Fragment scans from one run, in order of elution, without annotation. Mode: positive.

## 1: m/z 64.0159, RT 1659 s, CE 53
{53.169 82 / 64.019 100}

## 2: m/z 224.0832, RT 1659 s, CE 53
{55.935 11 / 56.943 100 / 72.937 87 / 90.948 20 / 113.964 41 / 125.016 47 / 129.071 7 / 131.975 29 / 159.970 15 / 207.059 9}

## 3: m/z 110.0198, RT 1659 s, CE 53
{50.238 73 / 69.236 71 / 81.334 72 / 83.473 100}

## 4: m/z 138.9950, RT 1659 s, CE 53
{62.753 81 / 81.187 100 / 104.244 95}

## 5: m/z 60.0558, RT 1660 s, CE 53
{56.010 1 / 60.056 100}

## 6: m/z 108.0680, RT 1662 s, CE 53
{59.044 86 / 77.671 79 / 83.624 77 / 100.340 100}

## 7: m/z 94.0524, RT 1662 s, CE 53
{54.034 100 / 54.262 49 / 62.770 45 / 63.285 49 / 68.754 54 / 70.596 56}

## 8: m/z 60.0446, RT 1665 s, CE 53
{60.045 100 / 60.056 67 / 60.081 25}

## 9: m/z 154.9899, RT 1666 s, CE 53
{66.267 84 / 67.905 76 / 70.539 100 / 75.808 88 / 78.525 82 / 91.950 89 / 123.494 86}

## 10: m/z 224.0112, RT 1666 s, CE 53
{55.935 21 / 56.943 92 / 72.937 100 / 90.948 23 / 113.964 93 / 125.016 73 / 131.974 58 / 154.991 13 / 159.970 41 / 183.207 14}

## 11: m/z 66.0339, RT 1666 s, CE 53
{56.888 6 / 58.345 5 / 66.034 100}

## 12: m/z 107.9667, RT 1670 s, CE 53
{51.480 89 / 52.201 78 / 65.321 84 / 72.725 100}

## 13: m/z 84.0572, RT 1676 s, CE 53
{52.697 49 / 54.804 52 / 56.050 100 / 61.140 49 / 66.162 52}

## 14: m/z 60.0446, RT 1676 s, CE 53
{53.164 100}

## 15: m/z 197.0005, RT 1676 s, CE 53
{72.937 100 / 90.394 89 / 112.003 89 / 185.052 88}

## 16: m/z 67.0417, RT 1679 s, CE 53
{55.750 98 / 56.926 100}

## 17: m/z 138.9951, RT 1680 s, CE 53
{53.793 78 / 62.702 79 / 64.688 75 / 72.109 71 / 72.487 76 / 75.894 74 / 83.406 86 / 98.984 100}

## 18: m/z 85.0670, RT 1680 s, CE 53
{75.013 99 / 77.746 100}

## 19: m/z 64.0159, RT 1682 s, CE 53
{64.019 100}

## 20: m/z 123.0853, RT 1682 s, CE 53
{53.039 4 / 67.051 3 / 68.058 3 / 78.034 3 / 80.050 11 / 95.069 10 / 96.044 5 / 96.075 6 / 119.989 3 / 123.086 100}

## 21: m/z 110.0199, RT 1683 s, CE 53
{56.950 95 / 81.995 96 / 108.013 100}

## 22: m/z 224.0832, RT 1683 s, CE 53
{55.935 13 / 56.943 100 / 72.937 77 / 90.948 23 / 113.964 62 / 125.016 35 / 131.975 30 / 141.959 8 / 154.991 10 / 159.970 24}

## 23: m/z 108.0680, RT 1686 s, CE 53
{52.833 89 / 63.909 79 / 71.833 84 / 72.361 100 / 84.340 96 / 84.612 96}

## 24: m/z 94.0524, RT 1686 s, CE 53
{53.027 46 / 54.034 100 / 66.307 52 / 67.799 60}

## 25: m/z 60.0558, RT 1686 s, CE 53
{60.045 100 / 60.056 36 / 60.081 17}

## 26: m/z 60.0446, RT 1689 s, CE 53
{60.045 100 / 60.056 39 / 60.081 15}

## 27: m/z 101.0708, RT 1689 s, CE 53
{58.029 10 / 59.033 8 / 60.045 100}

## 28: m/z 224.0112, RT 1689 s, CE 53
{55.935 12 / 56.943 85 / 72.937 100 / 90.948 24 / 113.964 52 / 125.016 46 / 131.975 31 / 154.991 10 / 159.970 17 / 207.058 7}

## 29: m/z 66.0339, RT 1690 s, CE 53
{53.604 6 / 58.578 6 / 58.781 7 / 59.959 7 / 63.983 8 / 66.034 100}

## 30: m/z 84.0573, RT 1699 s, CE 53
{55.356 51 / 56.050 100 / 70.640 51}

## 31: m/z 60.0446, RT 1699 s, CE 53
{52.635 100}

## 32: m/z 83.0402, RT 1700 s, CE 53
{74.097 100 / 78.046 48 / 81.534 47}

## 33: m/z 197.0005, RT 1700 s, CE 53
{53.209 75 / 53.278 75 / 66.675 75 / 76.317 72 / 80.792 75 / 91.949 93 / 94.835 100 / 145.277 99}

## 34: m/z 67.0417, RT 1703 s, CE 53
{50.673 100 / 59.488 96}

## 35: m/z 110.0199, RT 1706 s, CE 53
{57.463 81 / 58.684 76 / 73.964 100 / 101.483 97}

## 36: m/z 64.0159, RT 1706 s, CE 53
{64.019 100}

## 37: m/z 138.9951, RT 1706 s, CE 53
{54.048 100 / 65.365 96 / 69.064 87 / 95.977 96}

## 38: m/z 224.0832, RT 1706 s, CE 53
{55.935 16 / 56.943 100 / 72.937 97 / 90.948 24 / 113.964 58 / 125.015 39 / 131.974 34 / 141.959 11 / 159.969 20 / 207.058 8}

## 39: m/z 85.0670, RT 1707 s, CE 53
{61.953 100 / 65.003 98}

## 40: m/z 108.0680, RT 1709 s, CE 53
{57.319 87 / 62.603 100 / 84.217 91 / 91.477 96}

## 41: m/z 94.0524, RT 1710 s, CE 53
{52.135 47 / 54.034 100 / 68.482 50 / 73.718 47 / 85.164 51}

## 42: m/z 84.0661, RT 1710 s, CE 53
{56.050 100 / 74.097 60}

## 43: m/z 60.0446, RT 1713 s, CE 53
{60.045 100 / 60.056 21 / 60.081 10}

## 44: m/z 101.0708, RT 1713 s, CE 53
{58.029 7 / 59.032 5 / 60.045 100}

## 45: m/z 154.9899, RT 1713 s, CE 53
{51.196 67 / 51.486 68 / 55.434 76 / 58.822 76 / 60.789 100 / 81.709 94 / 89.757 92 / 114.201 87}

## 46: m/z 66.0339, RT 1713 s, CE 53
{59.872 6 / 62.590 6 / 66.034 100}

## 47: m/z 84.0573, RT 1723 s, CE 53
{56.050 100 / 74.097 43}

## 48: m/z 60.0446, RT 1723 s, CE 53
{59.184 100}

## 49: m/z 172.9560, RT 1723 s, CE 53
{55.331 44 / 63.715 38 / 86.097 100 / 93.576 42 / 155.567 47 / 161.003 49}

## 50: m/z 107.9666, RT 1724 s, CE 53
{50.736 71 / 60.524 76 / 64.499 83 / 80.766 100}

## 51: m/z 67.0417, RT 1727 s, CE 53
{59.572 100}

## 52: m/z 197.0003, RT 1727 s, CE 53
{51.780 55 / 52.468 51 / 53.549 50 / 54.431 49 / 66.574 54 / 72.938 100 / 82.336 60 / 90.702 71 / 117.901 56 / 163.388 71}

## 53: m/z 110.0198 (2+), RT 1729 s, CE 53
{60.440 72 / 85.354 70 / 127.094 100 / 136.800 82 / 144.285 79 / 146.140 98 / 177.791 87}

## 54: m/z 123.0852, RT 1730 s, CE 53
{67.896 6 / 68.058 6 / 80.050 19 / 95.061 6 / 95.069 11 / 96.044 6 / 96.075 11 / 123.086 100}

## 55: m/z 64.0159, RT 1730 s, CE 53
{51.452 100 / 58.080 97 / 64.018 92}

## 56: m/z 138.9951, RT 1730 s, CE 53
{51.401 78 / 59.151 76 / 63.026 78 / 64.515 78 / 65.258 100 / 67.766 88 / 68.860 89 / 90.425 75 / 95.850 89 / 103.454 85}

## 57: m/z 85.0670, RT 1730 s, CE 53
{51.448 77 / 60.924 94 / 64.191 79 / 78.877 100}

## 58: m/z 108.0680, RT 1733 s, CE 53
{59.869 100 / 62.707 89}

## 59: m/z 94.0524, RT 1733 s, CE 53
{51.162 65 / 54.034 100 / 87.629 74}

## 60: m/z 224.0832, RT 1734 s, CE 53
{55.935 9 / 56.943 100 / 72.937 83 / 90.948 21 / 91.952 10 / 113.964 40 / 125.016 27 / 131.975 27 / 141.959 11 / 159.970 8}

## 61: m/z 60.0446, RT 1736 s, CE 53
{60.045 100 / 60.056 16 / 60.081 10}

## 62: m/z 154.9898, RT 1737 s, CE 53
{54.413 65 / 54.461 70 / 67.604 75 / 75.654 83 / 99.173 93 / 132.450 100 / 142.097 81}

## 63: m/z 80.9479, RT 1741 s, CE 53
{53.998 12 / 54.034 100}

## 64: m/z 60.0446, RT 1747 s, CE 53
{60.086 100}

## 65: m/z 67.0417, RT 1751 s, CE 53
{66.034 100 / 67.029 96}

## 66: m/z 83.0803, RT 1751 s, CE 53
{56.810 45 / 57.230 39 / 58.244 42 / 73.101 43 / 74.097 100 / 80.697 47}

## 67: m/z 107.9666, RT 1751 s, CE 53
{53.297 100 / 56.237 86}

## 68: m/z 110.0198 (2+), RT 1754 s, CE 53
{57.660 84 / 58.400 92 / 64.215 78 / 66.871 78 / 73.863 78 / 106.827 100 / 107.544 94 / 124.255 87 / 135.832 89 / 181.413 88}

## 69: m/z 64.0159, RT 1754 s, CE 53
{54.559 99 / 54.882 86 / 55.905 100}

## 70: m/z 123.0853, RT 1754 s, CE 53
{80.049 16 / 95.069 13 / 95.928 7 / 96.045 11 / 97.908 7 / 123.086 100}

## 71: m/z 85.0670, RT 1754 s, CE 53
{58.930 94 / 61.959 88 / 69.013 86 / 72.006 100 / 75.039 88 / 76.945 97 / 78.971 97 / 80.044 99 / 82.962 90 / 82.985 90}

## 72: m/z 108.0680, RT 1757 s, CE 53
{61.183 100 / 72.067 90 / 74.666 83 / 87.738 100 / 95.728 98}

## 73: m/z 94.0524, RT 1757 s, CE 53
{56.979 82 / 69.971 97 / 74.042 100}

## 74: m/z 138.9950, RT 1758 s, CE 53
{67.985 71 / 78.090 84 / 102.867 76 / 106.855 100 / 112.048 82 / 116.069 81 / 120.853 75 / 121.041 80 / 127.127 72 / 130.834 79}

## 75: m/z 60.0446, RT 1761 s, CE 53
{60.045 100 / 60.081 10}

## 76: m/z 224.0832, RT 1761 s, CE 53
{55.935 10 / 56.943 100 / 72.937 85 / 90.948 16 / 113.964 48 / 125.016 22 / 131.975 26 / 154.990 9 / 159.969 14 / 166.105 7}

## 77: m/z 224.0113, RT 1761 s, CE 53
{55.935 11 / 56.943 100 / 72.937 96 / 90.948 19 / 113.964 52 / 125.016 18 / 131.975 34 / 154.991 7 / 159.969 9 / 171.817 6}

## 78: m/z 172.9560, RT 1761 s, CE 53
{53.845 41 / 86.097 100 / 95.139 51 / 98.917 50 / 114.443 51 / 130.874 54 / 142.648 51}

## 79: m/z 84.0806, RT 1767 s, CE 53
{56.050 100}

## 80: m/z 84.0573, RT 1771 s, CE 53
{56.050 100 / 57.040 66}

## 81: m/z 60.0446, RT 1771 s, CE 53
{51.382 75 / 57.197 100}

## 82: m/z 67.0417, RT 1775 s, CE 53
{51.238 88 / 56.601 95 / 58.579 100 / 60.798 90 / 61.052 92}

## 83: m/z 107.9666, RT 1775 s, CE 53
{50.456 87 / 51.182 84 / 62.451 99 / 66.454 83 / 68.268 100 / 77.789 87 / 84.081 96 / 85.284 92}

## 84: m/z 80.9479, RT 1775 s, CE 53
{53.998 17 / 54.034 100}

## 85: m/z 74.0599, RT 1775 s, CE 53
{51.643 18 / 57.070 44 / 58.066 100 / 59.073 39 / 60.055 22 / 61.301 21 / 62.455 21 / 74.060 58}

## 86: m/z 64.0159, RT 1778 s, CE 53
{51.031 100}

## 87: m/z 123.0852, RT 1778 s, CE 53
{62.091 7 / 80.050 22 / 91.950 10 / 95.069 7 / 123.086 100}

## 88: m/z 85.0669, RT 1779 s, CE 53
{57.429 73 / 60.361 100 / 69.188 88}

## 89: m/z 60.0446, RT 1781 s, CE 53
{60.045 100 / 60.081 15}

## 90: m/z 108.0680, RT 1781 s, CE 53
{51.740 82 / 53.004 83 / 57.071 82 / 61.823 74 / 70.572 76 / 71.536 100 / 91.795 83 / 101.268 91}

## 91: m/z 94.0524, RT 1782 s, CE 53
{54.034 100 / 68.527 58 / 69.199 64 / 70.786 54 / 78.334 55 / 79.543 58}

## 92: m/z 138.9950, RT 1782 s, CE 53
{56.260 74 / 63.848 71 / 70.997 86 / 84.927 94 / 132.428 100}

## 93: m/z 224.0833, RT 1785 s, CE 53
{55.935 14 / 56.943 100 / 72.937 88 / 90.948 22 / 113.964 53 / 125.016 18 / 131.975 35 / 141.959 10 / 159.970 25 / 182.986 10}

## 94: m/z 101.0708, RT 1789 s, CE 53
{58.029 11 / 59.032 8 / 60.045 100}

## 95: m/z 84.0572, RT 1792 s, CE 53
{50.587 41 / 56.050 100}

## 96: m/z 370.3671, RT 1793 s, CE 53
{57.070 43 / 67.897 51 / 311.296 66 / 370.367 100}

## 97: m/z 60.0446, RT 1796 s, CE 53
{50.376 100}

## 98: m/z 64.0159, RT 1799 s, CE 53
{58.254 100}

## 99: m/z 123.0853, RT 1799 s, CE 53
{62.986 7 / 80.050 17 / 91.950 9 / 95.069 13 / 123.086 100}

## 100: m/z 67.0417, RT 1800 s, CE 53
{66.034 100 / 67.029 77 / 67.042 25}

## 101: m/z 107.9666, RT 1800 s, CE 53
{54.148 74 / 56.460 81 / 56.679 82 / 85.513 86 / 87.598 100}

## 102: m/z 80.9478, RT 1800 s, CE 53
{53.998 16 / 54.034 100 / 55.129 5}

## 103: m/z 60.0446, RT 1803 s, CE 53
{60.045 100 / 60.056 14 / 60.081 18}

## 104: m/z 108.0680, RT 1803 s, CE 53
{56.353 74 / 59.981 73 / 62.898 95 / 63.280 83 / 68.392 78 / 79.711 90 / 80.203 82 / 80.785 80 / 85.442 80 / 89.935 100}

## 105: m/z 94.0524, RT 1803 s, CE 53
{51.210 77 / 52.803 78 / 54.034 100}

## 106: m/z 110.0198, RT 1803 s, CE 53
{53.527 79 / 57.698 86 / 67.429 96 / 106.487 100}

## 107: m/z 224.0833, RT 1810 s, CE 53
{55.935 19 / 56.943 100 / 72.937 89 / 90.948 17 / 91.950 11 / 113.964 50 / 125.016 19 / 131.975 41 / 141.959 13 / 159.970 14}

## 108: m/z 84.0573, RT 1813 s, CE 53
{56.050 100 / 56.557 52 / 57.259 61 / 58.237 56 / 59.626 60 / 82.552 57}

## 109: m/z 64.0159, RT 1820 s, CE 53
{63.687 100}

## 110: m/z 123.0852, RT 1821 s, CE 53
{50.053 8 / 80.049 11 / 91.953 10 / 95.068 10 / 112.871 10 / 123.086 100}

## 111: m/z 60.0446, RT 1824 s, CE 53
{59.301 1 / 60.045 100 / 60.081 25}

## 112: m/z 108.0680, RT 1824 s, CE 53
{61.316 89 / 66.315 83 / 98.158 100 / 100.625 98}

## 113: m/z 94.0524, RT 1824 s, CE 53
{51.398 88 / 54.034 100 / 56.097 85 / 76.852 90 / 77.114 70 / 89.894 83}

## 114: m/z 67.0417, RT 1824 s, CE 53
{52.591 84 / 53.610 89 / 58.880 100}

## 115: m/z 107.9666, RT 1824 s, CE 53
{57.998 83 / 68.946 82 / 75.976 79 / 81.977 86 / 84.887 94 / 87.926 92 / 92.998 100 / 97.854 91 / 102.003 86 / 102.042 91}

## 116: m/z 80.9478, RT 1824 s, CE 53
{53.998 15 / 54.034 100 / 62.045 4 / 71.004 4}

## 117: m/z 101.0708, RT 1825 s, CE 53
{58.029 17 / 59.033 15 / 60.045 100 / 74.937 8}

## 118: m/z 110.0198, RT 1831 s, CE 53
{77.430 99 / 84.290 100}

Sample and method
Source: Rattus norvegicus
Mass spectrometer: Thermo Q Exactive Orbitrap
Sample: treatment: fluoxetine; health: control (group housed); material: serum; dose: 15 mg/kg/day; time: 3 weeks treatment; chromatography: HILIC; SeQuant ZIC-HILIC (150 x 2.1mm,5um)
Data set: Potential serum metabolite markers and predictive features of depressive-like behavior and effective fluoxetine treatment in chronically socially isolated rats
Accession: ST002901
